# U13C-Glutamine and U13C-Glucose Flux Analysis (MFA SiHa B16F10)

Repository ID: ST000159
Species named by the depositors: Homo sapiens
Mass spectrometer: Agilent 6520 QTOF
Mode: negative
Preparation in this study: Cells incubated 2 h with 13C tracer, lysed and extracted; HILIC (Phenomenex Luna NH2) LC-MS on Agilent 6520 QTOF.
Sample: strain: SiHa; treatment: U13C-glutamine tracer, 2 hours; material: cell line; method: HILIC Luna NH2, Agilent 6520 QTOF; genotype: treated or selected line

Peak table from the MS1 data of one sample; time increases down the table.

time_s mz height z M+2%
1033 369.010 1.2e3 - -
1033 992.090 1.0e3 - -
1033 437.974 1.0e3 - -
1034 176.982 2.5e3 - -
1034 374.857 2.1e3 - -
1034 253.925 2.0e3 - -
1034 450.832 1.8e3 - -
1034 278.919 1.4e3 - -
1034 373.857 1.3e3 - -
1034 235.107 1.2e3 - -
1034 520.845 1.0e3 - -
1034 441.872 9.8e2 - -
1035 408.878 3.1e3 1 -
1035 334.873 2.7e3 - -
1035 175.949 2.5e3 - -
1035 193.058 1.2e3 - -
1035 220.890 1.0e3 - -
1036 256.898 2.7e3 - -
1036 193.056 1.8e3 - -
1036 468.845 1.4e3 1 -
1036 318.888 1.3e3 - -
1036 415.870 1.3e3 - -
1036 230.912 1.1e3 - -
1036 535.806 1.1e3 - -
1036 376.845 1.1e3 - -
1037 305.574 1.7e3 - -
1037 373.862 1.4e3 - -
1037 458.823 1.1e3 - -
1038 412.824 3.0e3 - -
1038 374.854 2.1e3 - -
1038 473.846 1.4e3 - -
1038 259.924 1.3e3 - -
1038 188.907 9.8e2 - -
1039 410.819 1.8e3 - -
1039 536.804 1.1e3 - -
1039 500.841 9.9e2 - -
1040 214.924 2.5e3 - -
1040 401.994 1.9e3 - -
1040 265.007 1.7e3 - -
1041 449.291 1.4e3 - -
